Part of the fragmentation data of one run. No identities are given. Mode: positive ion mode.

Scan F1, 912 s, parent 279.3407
149.143/100.0
188.148/2.1
190.963/3.5
191.217/4.2
199.117/2.3
201.130/9.0
205.084/23.8
219.127/96.1
223.283/2.9
233.117/2.7
243.211/5.3
261.024/4.1
261.250/2.9

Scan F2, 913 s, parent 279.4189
149.105/71.7
159.145/1.2
201.142/25.1
204.120/3.2
205.118/84.0
219.129/100.0
221.273/1.5
223.117/4.2
233.242/2.2
238.117/2.2
243.242/13.5

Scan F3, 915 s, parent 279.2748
149.106/76.2
167.083/6.5
177.211/3.9
201.057/6.8
205.078/13.4
216.148/3.4
219.112/100.0
223.151/4.2
238.053/1.2
243.180/1.3
250.148/2.2
261.242/3.6

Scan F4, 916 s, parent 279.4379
149.103/90.5
173.053/1.0
191.158/4.4
201.145/8.8
205.117/34.3
219.155/100.0
223.153/1.4
233.242/1.7
237.148/4.9
238.930/3.1
260.992/1.3

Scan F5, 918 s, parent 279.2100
149.093/81.1
191.088/5.2
201.132/31.6
203.242/2.3
205.132/34.6
215.200/3.3
219.138/100.0
225.179/3.0
236.211/1.1
237.180/1.6
256.054/1.2
261.131/2.4

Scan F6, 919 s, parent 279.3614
149.130/74.5
151.179/3.8
153.148/2.1
167.180/2.8
172.961/2.9
191.119/3.7
201.138/32.4
205.144/29.3
219.120/100.0
223.229/3.9
243.273/1.1
261.179/2.6

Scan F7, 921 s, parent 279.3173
149.123/61.9
167.130/3.6
172.961/2.0
195.148/1.2
201.130/11.9
205.121/38.9
219.136/100.0
232.273/4.8
238.023/1.1
243.117/3.3
255.866/1.0

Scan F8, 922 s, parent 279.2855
135.180/1.4
149.133/77.1
191.213/1.6
201.126/22.1
204.084/2.2
205.080/43.1
205.225/5.6
219.115/100.0
223.210/1.3
260.969/2.7
261.175/3.7
273.898/1.6

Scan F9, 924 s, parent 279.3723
124.929/1.9
147.148/3.2
149.153/87.5
167.117/1.9
171.054/2.4
173.211/2.3
189.180/3.5
191.117/3.7
201.068/9.3
204.214/3.6
205.200/24.4
207.086/2.0
219.106/100.0
220.242/4.3
221.273/9.3
223.187/5.8
260.273/1.8

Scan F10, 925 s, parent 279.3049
149.115/69.1
167.148/2.0
201.133/20.7
205.107/33.2
215.090/2.4
219.111/100.0
220.179/1.1
223.023/1.8
233.210/1.9
237.139/1.4
260.305/4.1
264.273/4.6

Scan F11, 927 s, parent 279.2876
149.134/71.1
167.137/1.9
201.100/10.8
205.094/16.3
213.961/1.1
219.119/100.0
223.216/1.4
236.210/1.9

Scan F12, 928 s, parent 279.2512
149.148/69.0
190.179/3.9
191.216/7.0
194.210/2.1
201.110/22.9
205.056/39.7
205.212/9.3
217.211/2.7
219.149/100.0
223.156/5.6
232.929/1.4
233.244/1.9
243.117/1.7
251.929/3.3
261.188/2.3

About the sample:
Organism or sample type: Chlosyne lacinia
Method: positive mode, ion trap
Extract: methanol:water 7:3
Project: C.lacinia e T. diversifolia
Keywords: LC-MS, Chlosyne lacinia, Tithonia diversifolia
MassIVE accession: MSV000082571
